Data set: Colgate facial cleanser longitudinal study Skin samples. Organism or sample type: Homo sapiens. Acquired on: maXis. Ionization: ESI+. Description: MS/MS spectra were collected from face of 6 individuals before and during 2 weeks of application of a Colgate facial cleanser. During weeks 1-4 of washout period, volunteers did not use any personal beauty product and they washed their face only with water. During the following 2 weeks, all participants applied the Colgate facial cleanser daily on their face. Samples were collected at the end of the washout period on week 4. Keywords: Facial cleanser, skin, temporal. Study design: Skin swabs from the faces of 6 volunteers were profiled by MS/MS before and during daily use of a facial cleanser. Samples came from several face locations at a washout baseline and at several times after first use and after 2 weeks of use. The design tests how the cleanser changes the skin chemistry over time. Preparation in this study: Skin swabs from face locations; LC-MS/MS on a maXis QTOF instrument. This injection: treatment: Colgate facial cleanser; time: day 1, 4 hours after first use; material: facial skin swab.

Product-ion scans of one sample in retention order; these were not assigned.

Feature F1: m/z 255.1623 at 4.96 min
(93.0755) 353
(107.0540) 342
(107.0816) 258
(109.0958) 295
(110.0928) 363
(113.0611) 290
(121.0956) 332
(135.1046) 342
(141.0737) 269
(163.1028) 395
(181.1157) 579
(227.0994) 269
(227.1344) 548
(228.1383) 500
(236.2329) 463
(237.2309) 342
(253.0175) 305
(255.1622) 1000

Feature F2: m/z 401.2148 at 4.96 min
(99.0383) 337
(119.0763) 215
(133.0998) 278
(151.0967) 266
(175.1454) 278
(192.0710) 215
(243.1178) 299
(245.1468) 232
(247.2092) 295
(275.1183) 1000
(275.2063) 219
(306.1652) 240
(363.2629) 228
(365.2543) 308
(381.2556) 278
(382.2777) 211
(399.2035) 304
(399.2332) 232

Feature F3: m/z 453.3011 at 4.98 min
(99.0979) 126
(139.1208) 91
(165.0993) 82
(167.1090) 96
(171.1482) 1000
(172.1589) 89
(192.1651) 72
(199.1668) 67
(227.1482) 85
(277.1482) 78
(307.1897) 69
(315.1060) 78
(365.2183) 68
(420.3387) 70
(434.2798) 78
(435.2741) 169
(451.2448) 183
(451.3182) 102

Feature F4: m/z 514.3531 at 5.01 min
(111.0836) 161
(125.0937) 314
(143.1018) 339
(159.0785) 208
(171.1359) 1000
(172.1384) 449
(175.1516) 214
(177.1190) 224
(209.1520) 161
(239.1302) 169
(265.1484) 180
(410.3121) 155
(477.3156) 161
(497.3040) 312
(497.3389) 357
(498.3070) 198
(498.3472) 175
(512.2816) 306

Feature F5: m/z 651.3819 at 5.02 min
(95.0928) 352
(171.1082) 338
(217.1250) 370
(251.1361) 384
(303.0982) 356
(309.2379) 379
(315.1324) 338
(323.1403) 338
(333.2316) 498
(337.1122) 608
(349.2218) 361
(409.1764) 393
(508.2815) 361
(639.7237) 365
(648.3893) 507
(649.3254) 1000
(649.3889) 900
(649.4897) 681

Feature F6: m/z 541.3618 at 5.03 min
(89.0435) 47
(123.1134) 45
(171.1355) 1000
(172.1383) 173
(177.1242) 85
(227.1347) 51
(245.1969) 54
(259.1958) 53
(279.2125) 45
(291.1997) 44
(303.1011) 54
(303.2137) 54
(329.2162) 93
(351.2147) 64
(410.3129) 50
(503.2905) 55
(539.3215) 144
(541.3611) 151

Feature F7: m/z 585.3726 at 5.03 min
(111.0742) 42
(119.0733) 46
(133.0884) 135
(167.1070) 42
(171.1383) 1000
(172.1053) 45
(172.1283) 96
(211.1105) 50
(219.0851) 44
(227.1150) 62
(228.1115) 56
(231.1066) 51
(239.1590) 45
(259.1932) 64
(455.1294) 52
(471.2650) 48
(583.2396) 45
(583.3275) 59

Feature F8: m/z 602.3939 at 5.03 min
(107.0785) 99
(117.0819) 94
(171.1382) 1000
(172.1246) 126
(215.1315) 73
(215.1686) 72
(227.1346) 143
(303.2016) 76
(388.2803) 76
(536.3040) 69
(567.3537) 67
(584.3494) 68
(585.3362) 127
(585.3807) 137
(586.3234) 99
(598.3536) 68
(599.2836) 90
(600.3262) 100

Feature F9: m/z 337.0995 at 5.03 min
(86.0678) 68
(99.0443) 56
(124.0793) 74
(139.0727) 61
(159.0738) 76
(179.1046) 65
(181.1411) 72
(194.1324) 65
(197.1289) 64
(251.1887) 57
(289.1779) 87
(291.1949) 101
(302.2132) 78
(303.2287) 97
(321.2921) 57
(335.2242) 202
(335.3076) 143
(337.1028) 1000

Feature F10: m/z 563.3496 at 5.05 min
(179.1076) 74
(231.0480) 79
(240.1897) 84
(251.1221) 88
(269.1511) 89
(286.0013) 69
(290.1743) 68
(323.1495) 99
(337.1964) 100
(403.2452) 93
(426.3533) 91
(529.3235) 79
(545.2761) 71
(546.3319) 78
(561.3185) 212
(561.3593) 323
(561.4194) 78
(563.3422) 1000

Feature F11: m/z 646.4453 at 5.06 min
(165.0873) 84
(171.1352) 1000
(172.1322) 295
(189.1116) 115
(197.0093) 71
(242.1308) 82
(245.1388) 88
(299.2563) 74
(337.0900) 113
(342.2734) 73
(407.3031) 70
(415.2331) 126
(442.2263) 106
(611.3231) 97
(612.3506) 137
(629.3876) 84
(643.3676) 74
(644.3754) 122

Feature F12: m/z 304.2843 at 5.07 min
(95.0833) 290
(107.0799) 286
(111.0806) 236
(123.0794) 382
(183.1244) 224
(185.0798) 293
(193.0704) 212
(203.1773) 189
(215.1961) 216
(242.2569) 193
(245.1682) 251
(252.2258) 239
(267.1643) 185
(268.2465) 332
(268.2723) 923
(286.2757) 1000
(287.2018) 919
(287.2419) 205

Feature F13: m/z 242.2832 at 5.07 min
(76.0390) 955
(91.0631) 1000
(161.1035) 621
(181.1279) 970
(189.1395) 879
(205.1682) 576

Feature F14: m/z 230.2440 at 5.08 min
(128.1096) 833
(173.1129) 481
(195.1066) 740
(212.1554) 167
(212.2384) 1000
(214.0242) 871

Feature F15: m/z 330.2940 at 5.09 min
(98.9801) 135
(123.0734) 125
(125.0973) 131
(139.0838) 116
(149.0620) 109
(161.1283) 115
(228.2277) 141
(264.2594) 372
(272.3028) 118
(277.2206) 112
(292.2536) 111
(292.2816) 118
(294.2776) 1000
(295.2984) 353
(311.2265) 196
(311.2543) 129
(312.2780) 318
(330.2990) 530

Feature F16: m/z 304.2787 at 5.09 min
(93.0690) 300
(99.0358) 283
(139.0821) 232
(189.0465) 318
(191.1434) 249
(213.1911) 232
(217.1276) 287
(225.1448) 292
(235.2172) 292
(238.2560) 253
(244.2106) 287
(251.2258) 275
(256.2576) 227
(262.2141) 257
(268.2697) 485
(286.2630) 1000
(287.2025) 519
(289.2148) 330

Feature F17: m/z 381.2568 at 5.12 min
(105.0483) 496
(111.0767) 661
(121.0921) 1000
(153.0837) 512
(175.0837) 521
(176.9980) 537
(212.0567) 537
(215.1349) 595
(217.1295) 554
(265.1173) 644
(346.1678) 578
(363.1290) 587
(363.1830) 661
(363.2295) 554
(364.1689) 545
(379.1488) 644
(379.2087) 512
(379.2972) 653

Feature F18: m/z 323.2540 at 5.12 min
(99.0730) 282
(107.0825) 147
(109.0738) 140
(125.0832) 172
(133.0720) 192
(133.1009) 170
(135.1100) 151
(152.0689) 162
(163.0602) 140
(175.1059) 155
(221.1539) 190
(223.1840) 159
(237.1454) 144
(251.1897) 179
(277.2051) 1000
(278.2060) 254
(305.2482) 237
(306.2551) 151

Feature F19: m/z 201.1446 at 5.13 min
(99.0435) 181
(109.0952) 181
(152.0656) 195
(156.1155) 89
(173.1114) 1000
(174.1087) 224
(176.9702) 103
(183.0954) 122
(201.1434) 162

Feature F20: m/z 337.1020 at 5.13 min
(97.0992) 93
(121.0980) 93
(125.0947) 93
(175.1522) 96
(183.0942) 133
(185.1291) 76
(191.1410) 89
(193.1709) 75
(223.0795) 72
(265.1503) 72
(291.1938) 87
(293.1987) 84
(295.2155) 75
(302.2234) 101
(317.1866) 84
(335.2122) 1000
(335.2632) 94
(337.0978) 657

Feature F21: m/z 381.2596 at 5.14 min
(123.1125) 21
(137.0559) 24
(153.1228) 23
(175.1207) 40
(184.0856) 33
(189.1274) 35
(211.1844) 26
(213.0668) 23
(213.1074) 21
(229.2087) 21
(281.2080) 23
(297.2217) 25
(311.2078) 22
(336.2565) 22
(353.2194) 22
(379.1971) 36
(379.2455) 71
(381.2579) 1000

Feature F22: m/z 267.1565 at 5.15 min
(155.1338) 108
(161.1030) 208
(174.1494) 190
(190.1625) 66
(191.1702) 33
(194.0793) 148
(233.1835) 111
(234.1491) 133
(249.1127) 135
(250.1877) 148
(251.1979) 160
(267.1531) 1000

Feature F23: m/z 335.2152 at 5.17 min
(125.0947) 597
(133.0246) 417
(135.1064) 259
(147.1142) 604
(149.1287) 453
(165.0535) 432
(209.1361) 353
(219.0482) 345
(226.1363) 497
(231.1095) 511
(238.1480) 396
(291.2459) 295
(299.2230) 374
(315.2364) 273
(318.1897) 266
(325.1576) 367
(333.1836) 777
(333.2477) 1000

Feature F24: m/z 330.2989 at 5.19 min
(123.1154) 43
(127.0592) 42
(149.0617) 70
(190.1633) 43
(228.2265) 52
(264.2658) 187
(265.2538) 50
(275.2583) 49
(292.2705) 123
(294.2787) 1000
(295.2745) 251
(296.2797) 47
(297.2032) 53
(304.1555) 45
(311.2300) 66
(312.2938) 410
(313.2905) 93
(330.2940) 772

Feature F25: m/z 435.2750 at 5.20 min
(86.0908) 140
(111.0706) 119
(119.0889) 325
(131.0864) 152
(135.0702) 122
(144.0733) 119
(155.1366) 167
(167.0559) 120
(169.0898) 198
(203.1468) 139
(208.1262) 120
(235.1487) 162
(319.1828) 134
(399.2872) 112
(417.2913) 251
(419.2662) 145
(433.2611) 223
(435.2779) 1000

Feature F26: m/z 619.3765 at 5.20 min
(116.0738) 425
(133.0396) 464
(192.0767) 475
(245.0753) 369
(261.0891) 436
(275.1661) 386
(315.1447) 386
(323.1955) 391
(344.2226) 380
(413.9839) 374
(478.0078) 430
(583.3290) 447
(599.3751) 464
(604.2811) 430
(617.2429) 380
(617.3318) 1000
(617.3814) 637
(617.4194) 425

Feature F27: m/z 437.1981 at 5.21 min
(93.0681) 29
(129.0931) 34
(130.0564) 31
(189.1084) 31
(225.1065) 35
(239.1557) 31
(247.1974) 34
(249.1541) 36
(261.1475) 28
(267.1596) 38
(343.2076) 29
(401.2965) 29
(417.2715) 63
(417.3235) 57
(419.2948) 33
(435.2803) 286
(435.3403) 48
(437.1933) 1000

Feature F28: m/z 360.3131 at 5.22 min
(85.0335) 62
(95.0882) 54
(104.0720) 115
(121.0952) 52
(125.0622) 49
(132.1000) 50
(164.0788) 52
(184.0707) 48
(229.9412) 62
(313.1662) 62
(317.2054) 55
(324.3203) 47
(325.2388) 44
(342.2567) 75
(342.2974) 54
(358.2337) 45
(358.2880) 136
(360.3103) 1000

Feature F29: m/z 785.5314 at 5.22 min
(268.2621) 1000
(269.2683) 146
(371.3234) 663
(372.3240) 148

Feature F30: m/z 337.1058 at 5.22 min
(91.0558) 227
(141.0878) 164
(170.1185) 290
(203.1124) 137
(207.1278) 137
(228.1544) 203
(233.1894) 197
(238.1421) 182
(243.2035) 152
(244.1040) 224
(245.1835) 152
(263.1817) 167
(273.1225) 191
(283.2258) 158
(319.2079) 200
(335.1512) 179
(335.2120) 708
(337.1094) 1000

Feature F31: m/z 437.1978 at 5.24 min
(117.0873) 285
(121.0287) 285
(121.0519) 243
(151.0873) 302
(151.1255) 247
(209.1055) 251
(229.1796) 264
(237.1322) 277
(245.1460) 230
(261.2154) 238
(299.1902) 238
(329.1644) 230
(391.3659) 391
(417.2789) 264
(418.3210) 234
(419.3241) 247
(435.2698) 1000
(435.3470) 345

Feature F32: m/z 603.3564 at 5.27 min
(93.0629) 175
(97.1030) 169
(143.1093) 171
(171.1070) 364
(189.1120) 445
(227.1263) 861
(228.1426) 169
(335.2224) 209
(397.2262) 742
(415.2390) 1000
(416.2256) 312
(550.3246) 171
(567.3240) 390
(570.3930) 163
(584.3732) 161
(585.3290) 755
(586.3402) 173
(601.3868) 426

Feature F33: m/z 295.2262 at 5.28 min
(93.0732) 70
(97.1025) 78
(121.0960) 156
(125.1003) 83
(139.1077) 73
(147.0821) 75
(155.0974) 89
(159.1113) 77
(179.1516) 79
(189.1124) 226
(201.1832) 67
(235.0764) 72
(241.1895) 84
(259.2230) 121
(277.2112) 1000
(278.2184) 165
(279.2254) 78
(295.2231) 548

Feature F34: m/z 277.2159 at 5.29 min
(95.0838) 219
(109.0645) 184
(135.1192) 186
(169.1016) 123
(171.1046) 83
(173.1377) 116
(174.1235) 125
(175.1520) 123
(179.1556) 153
(190.1681) 94
(193.1257) 99
(201.1613) 144
(217.1555) 132
(241.2014) 175
(243.0304) 94
(253.9682) 120
(260.2033) 118
(277.2197) 1000

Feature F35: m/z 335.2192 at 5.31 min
(95.0518) 166
(105.0680) 186
(144.0846) 117
(166.0961) 105
(175.1238) 121
(183.0910) 85
(185.0853) 143
(203.1364) 137
(217.0712) 91
(237.1751) 160
(241.2393) 83
(263.1409) 115
(269.1826) 131
(272.1936) 95
(285.0719) 135
(302.2066) 101
(317.1994) 190
(335.2147) 1000

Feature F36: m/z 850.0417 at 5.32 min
(193.0396) 76
(209.0804) 84
(227.1403) 134
(228.9126) 82
(234.1239) 101
(245.1463) 90
(259.0898) 95
(327.9984) 106
(431.9513) 102
(461.0008) 76
(474.9306) 76
(675.9846) 104
(808.0140) 1000
(808.9546) 155
(809.0302) 185
(810.5064) 80
(847.4809) 92
(850.0479) 278

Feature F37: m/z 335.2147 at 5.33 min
(91.0510) 105
(159.0952) 98
(165.1162) 76
(175.1479) 92
(177.0292) 59
(177.1232) 71
(178.0740) 130
(189.1177) 72
(210.1542) 82
(217.1212) 72
(246.1797) 71
(249.0795) 76
(275.1578) 65
(279.0511) 63
(298.2035) 59
(301.2094) 68
(333.1900) 141
(335.2153) 1000

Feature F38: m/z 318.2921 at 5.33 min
(94.0691) 80
(123.0736) 61
(130.0562) 67
(173.1303) 71
(179.1132) 61
(195.0462) 82
(211.1805) 66
(217.1497) 59
(232.1446) 60
(233.1572) 58
(241.0016) 57
(255.2912) 62
(265.2709) 79
(282.2716) 156
(300.2770) 79
(301.1369) 71
(302.2161) 87
(318.2921) 1000

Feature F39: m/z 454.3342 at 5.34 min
(95.0807) 1000
(107.0929) 615
(123.0907) 513
(132.0956) 654
(137.1236) 468
(173.1017) 500
(175.1250) 442
(177.1171) 455
(204.1524) 538
(224.1434) 461
(243.1260) 461
(247.1518) 455
(272.1752) 487
(395.0614) 532
(409.3067) 725
(437.2944) 526
(439.1275) 423
(452.3838) 442

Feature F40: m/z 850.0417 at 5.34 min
(217.0808) 143
(261.1111) 110
(265.1244) 109
(299.9265) 129
(309.1675) 118
(431.9495) 138
(452.9011) 113
(475.3066) 105
(518.3453) 105
(523.9953) 109
(539.3080) 115
(582.0008) 118
(675.9478) 271
(807.9611) 1000
(808.0655) 569
(808.9501) 324
(809.0491) 200
(813.4110) 130

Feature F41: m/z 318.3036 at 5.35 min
(90.0540) 74
(125.0859) 60
(227.1222) 61
(232.1639) 61
(254.2784) 61
(256.9685) 64
(264.2644) 148
(271.2487) 64
(282.2269) 85
(282.2550) 75
(282.2859) 186
(283.2865) 95
(294.2093) 70
(300.2520) 101
(300.2705) 104
(300.3114) 111
(301.2335) 98
(318.3061) 1000

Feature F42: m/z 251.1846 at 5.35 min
(93.0633) 632
(95.0755) 653
(121.0866) 541
(123.1074) 531
(125.1027) 632
(131.0721) 704
(133.1060) 806
(135.1110) 561
(145.0892) 1000
(149.1377) 1000
(151.1579) 663
(157.0994) 867
(167.0824) 531
(167.1062) 541
(193.1337) 674
(215.1629) 581
(233.1672) 541
(233.1962) 724

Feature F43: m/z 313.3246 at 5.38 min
(91.0599) 74
(106.0479) 68
(121.1080) 65
(149.0629) 191
(155.0964) 64
(159.0668) 74
(173.1150) 203
(175.1483) 67
(179.1475) 61
(213.1315) 101
(213.1601) 100
(268.2653) 1000
(268.3005) 89
(269.2703) 64
(277.2058) 74
(293.2090) 63
(311.1879) 61
(313.3220) 970

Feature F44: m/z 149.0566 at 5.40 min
(105.0273) 260
(106.0367) 19
(131.0793) 18
(149.0544) 1000

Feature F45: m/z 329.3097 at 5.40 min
(81.0591) 155
(106.0601) 155
(120.0720) 150
(133.0726) 245
(149.0527) 430
(149.0734) 518
(183.0542) 163
(225.1848) 153
(268.2279) 907
(268.2907) 1000
(269.1081) 264
(269.2269) 202
(269.2844) 591
(285.1985) 177
(292.1833) 191
(312.2675) 183
(313.2094) 180
(313.2584) 158

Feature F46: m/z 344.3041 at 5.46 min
(95.0685) 153
(95.0835) 184
(105.0384) 569
(108.0963) 151
(163.0813) 271
(163.0898) 293
(164.0649) 193
(168.1047) 165
(239.0164) 204
(276.2635) 158
(278.3007) 291
(283.0107) 495
(284.0201) 284
(290.2797) 189
(308.2882) 1000
(308.3130) 644
(309.2904) 416
(326.3023) 378

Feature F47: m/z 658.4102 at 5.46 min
(278.2771) 102
(279.2733) 40
(290.2749) 41
(308.2903) 341
(308.3036) 356
(309.2886) 103
(326.2934) 197
(327.2965) 49
(339.1244) 43
(344.3076) 1000
(345.1938) 44
(345.3103) 293
(346.3107) 42

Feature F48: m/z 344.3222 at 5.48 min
(105.0330) 216
(149.0586) 388
(163.0707) 147
(173.1477) 122
(203.1144) 135
(225.2263) 113
(265.2032) 114
(278.2690) 191
(278.3058) 171
(283.0449) 136
(288.2587) 116
(291.3117) 135
(306.2836) 183
(308.2853) 1000
(309.2933) 363
(326.2791) 283
(326.2978) 271
(328.2308) 128

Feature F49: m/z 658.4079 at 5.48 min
(213.1429) 68
(278.2623) 113
(278.2943) 74
(308.2833) 327
(308.2963) 328
(309.2899) 142
(309.3163) 106
(310.2944) 65
(326.2930) 169
(326.3257) 341
(337.0941) 64
(341.0961) 79
(344.2979) 1000
(344.3290) 787
(345.3252) 162
(345.3451) 202
(375.2288) 57
(449.2707) 70

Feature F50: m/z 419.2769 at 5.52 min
(104.0677) 121
(133.0971) 49
(185.1249) 62
(194.1154) 55
(211.1213) 125
(213.1019) 89
(215.1985) 57
(241.1788) 63
(265.2137) 62
(271.2191) 56
(291.1644) 60
(303.1544) 66
(384.1041) 82
(401.2755) 65
(417.1463) 62
(417.2523) 155
(417.3050) 57
(419.2740) 1000

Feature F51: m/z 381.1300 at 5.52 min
(99.0463) 111
(124.0426) 101
(125.0946) 196
(129.0627) 120
(137.1248) 161
(145.1080) 102
(147.0560) 155
(167.0831) 109
(169.0847) 118
(189.1370) 130
(211.1450) 109
(237.1378) 166
(245.1960) 102
(281.1137) 104
(343.2578) 113
(379.2075) 168
(379.2511) 1000
(381.1266) 691

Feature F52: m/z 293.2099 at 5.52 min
(97.0713) 447
(99.0735) 1000
(107.0890) 330
(109.0956) 777
(127.1106) 485
(153.0975) 524
(165.1227) 777
(179.1142) 631
(181.0561) 456
(225.1639) 582
(235.0086) 311
(236.1418) 398
(251.1575) 660
(267.2344) 903
(273.2030) 320
(275.2086) 679
(277.2108) 884
(291.1713) 544

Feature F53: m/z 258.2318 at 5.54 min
(76.0695) 1000
(107.0807) 141
(109.0931) 196
(180.0620) 72
(182.1783) 105
(183.0863) 44
(183.1616) 110
(183.1783) 165
(193.1288) 141
(211.1281) 96
(213.1177) 179
(219.0770) 96
(239.1462) 102
(239.1890) 124
(240.1547) 110
(240.2098) 402
(242.1410) 135

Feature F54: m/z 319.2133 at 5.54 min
(97.0612) 71
(109.0943) 158
(111.0761) 82
(124.1104) 101
(137.0518) 66
(177.0822) 118
(191.1258) 86
(245.2277) 73
(253.2043) 76
(255.1551) 87
(271.1577) 138
(271.1883) 102
(272.1774) 66
(278.1110) 71
(283.2336) 78
(301.1450) 87
(317.2237) 175
(319.2122) 1000

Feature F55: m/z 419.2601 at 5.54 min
(122.0206) 857
(137.1446) 690
(170.0971) 690
(172.1108) 857
(176.1212) 869
(177.0848) 750
(178.1057) 1000
(194.1260) 1000
(202.1346) 893
(227.1089) 667
(260.1902) 679
(274.1364) 774
(293.1427) 703
(317.1566) 774
(334.1857) 738
(400.3629) 690
(401.2687) 703
(403.3412) 703

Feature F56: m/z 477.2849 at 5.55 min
(95.0609) 770
(119.0831) 540
(173.0916) 664
(175.1376) 796
(191.1675) 557
(267.1318) 575
(293.1524) 557
(311.1510) 752
(319.1293) 513
(329.1555) 611
(339.3148) 611
(357.2473) 699
(357.2949) 770
(360.1579) 619
(441.2429) 761
(461.2951) 637
(475.2599) 849
(475.3171) 1000

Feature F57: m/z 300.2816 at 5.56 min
(117.0563) 45
(264.2717) 60
(282.2769) 1000
(283.2343) 60
(283.2809) 172

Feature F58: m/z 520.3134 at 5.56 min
(99.0610) 58
(139.0593) 62
(183.8689) 53
(184.0760) 1000
(185.0661) 76
(224.1851) 58
(227.1999) 70
(228.0798) 58
(279.1974) 76
(285.1347) 64
(303.1493) 66
(355.2846) 63
(360.2715) 65
(403.2289) 60
(517.2442) 89
(517.2867) 53
(517.3225) 61
(518.3167) 74

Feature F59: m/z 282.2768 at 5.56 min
(95.0765) 126
(133.0849) 86
(139.0637) 76
(162.1255) 70
(163.1354) 125
(166.1449) 72
(169.1299) 86
(189.0965) 85
(205.1512) 68
(225.1793) 89
(241.1301) 69
(244.1818) 91
(244.2303) 72
(252.1725) 73
(264.2409) 86
(264.2742) 121
(280.1731) 67
(282.2734) 1000

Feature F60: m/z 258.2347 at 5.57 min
(83.0857) 671
(106.0465) 341
(109.1055) 727
(115.0834) 659
(177.1372) 898
(203.1487) 307
(241.2011) 523
(241.2374) 1000

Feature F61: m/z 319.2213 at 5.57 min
(97.0933) 150
(107.0792) 196
(109.0546) 144
(185.1120) 126
(190.1725) 113
(190.9597) 133
(195.1135) 137
(199.1624) 148
(205.1690) 144
(218.1796) 113
(223.2002) 122
(235.2074) 113
(277.1964) 185
(279.1950) 139
(281.2203) 120
(300.2427) 122
(317.2180) 152
(319.2253) 1000

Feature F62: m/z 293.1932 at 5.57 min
(93.0652) 1000
(121.0691) 567
(123.0759) 461
(127.0684) 923
(130.9810) 884
(166.0932) 192
(172.0575) 606
(207.1246) 702
(224.1391) 404
(233.0484) 529
(235.1799) 442
(275.1566) 269
(275.1839) 461
(276.1630) 346
(277.2062) 788
(291.1778) 510
(291.1947) 413

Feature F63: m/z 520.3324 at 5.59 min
(91.0597) 51
(149.0357) 52
(149.0589) 94
(165.1283) 47
(184.0774) 1000
(185.0643) 136
(185.0812) 140
(217.0819) 67
(237.1734) 54
(293.1047) 90
(293.1867) 50
(369.1770) 66
(421.2614) 67
(485.3590) 54
(499.2833) 52
(502.3469) 49
(518.3279) 56
(520.3400) 398

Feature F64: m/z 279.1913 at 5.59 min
(93.0682) 429
(96.0836) 551
(99.0923) 429
(109.0975) 939
(124.1209) 418
(134.1033) 898
(164.1522) 561
(165.1248) 571
(171.1124) 592
(185.1130) 684
(187.1438) 551
(192.1293) 816
(203.1739) 571
(213.1519) 418
(225.1558) 439
(243.1873) 551
(263.2351) 1000
(277.2113) 592

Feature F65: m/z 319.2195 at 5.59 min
(93.0675) 565
(98.1006) 426
(109.0993) 778
(125.0898) 509
(143.1301) 620
(144.0400) 611
(166.1280) 546
(167.1416) 574
(169.0925) 435
(184.0785) 546
(235.2142) 463
(245.2324) 593
(271.1339) 481
(276.1915) 528
(282.2402) 444
(295.1964) 796
(299.2631) 1000
(309.2234) 944

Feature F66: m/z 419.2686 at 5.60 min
(109.0589) 66
(121.0287) 47
(169.1151) 63
(170.1139) 55
(193.1137) 47
(201.1286) 63
(281.1640) 49
(282.1335) 59
(295.1780) 55
(341.2246) 52
(341.2563) 47
(385.2796) 61
(400.2941) 73
(403.2831) 61
(417.2275) 84
(417.2598) 64
(417.3406) 68
(419.2674) 1000

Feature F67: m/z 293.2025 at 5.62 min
(95.0390) 87
(99.0315) 70
(107.0759) 96
(125.1260) 83
(149.0932) 70
(171.1158) 122
(177.1161) 99
(181.1255) 109
(193.1492) 106
(195.0888) 77
(231.2027) 70
(233.1056) 58
(250.1539) 98
(259.2111) 64
(260.1412) 66
(275.1677) 141
(275.1907) 122
(293.1987) 1000

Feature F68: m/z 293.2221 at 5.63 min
(97.0931) 191
(131.0814) 128
(134.0877) 116
(145.1217) 114
(151.1048) 193
(161.1104) 118
(163.1036) 131
(165.1252) 104
(171.0679) 116
(171.1206) 126
(173.1324) 172
(223.1491) 193
(275.1763) 119
(275.2344) 107
(276.1825) 138
(291.1957) 177
(291.2469) 112
(293.2242) 1000

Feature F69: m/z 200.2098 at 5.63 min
(102.0818) 577
(111.0389) 694
(125.0987) 153
(141.0960) 405
(155.1179) 469
(163.1604) 234
(182.1465) 1000

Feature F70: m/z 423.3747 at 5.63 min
(199.1773) 56
(320.2939) 1000
(321.3000) 190

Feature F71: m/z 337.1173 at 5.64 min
(133.0584) 323
(147.1204) 238
(171.1207) 360
(180.1050) 217
(182.1152) 439
(201.1220) 95
(219.0978) 317
(268.0897) 259
(278.2466) 143
(291.1426) 233
(300.2595) 175
(307.1584) 69
(317.2338) 190
(319.2528) 281
(321.2422) 254
(335.2193) 1000

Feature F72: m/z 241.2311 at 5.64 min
(95.0885) 520
(97.1043) 447
(107.0832) 380
(125.0980) 493
(135.0959) 533
(137.1336) 387
(153.1305) 393
(163.0514) 387
(171.1363) 353
(185.1514) 633
(196.0765) 367
(197.1637) 427
(200.1776) 440
(205.1965) 854
(223.1922) 360
(223.2173) 1000
(224.1869) 520
(239.1398) 367

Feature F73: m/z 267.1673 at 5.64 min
(97.1063) 550
(98.0424) 820
(98.0578) 607
(141.0931) 685
(176.1214) 460
(177.0865) 797
(181.1313) 752
(189.1703) 1000
(193.1136) 629
(196.0840) 460
(203.2110) 393
(207.1414) 483
(209.1023) 404
(209.1383) 505
(219.1035) 674
(230.2339) 505
(231.1929) 584
(248.2181) 337

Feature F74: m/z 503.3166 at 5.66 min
(97.0597) 31
(123.0959) 29
(161.1010) 33
(175.0968) 32
(177.1084) 35
(189.0832) 37
(193.1814) 33
(210.1270) 29
(261.1395) 35
(283.1921) 32
(315.2589) 31
(345.2060) 38
(396.1647) 36
(441.3528) 32
(486.3978) 32
(501.2986) 36
(501.3653) 133
(503.3140) 1000
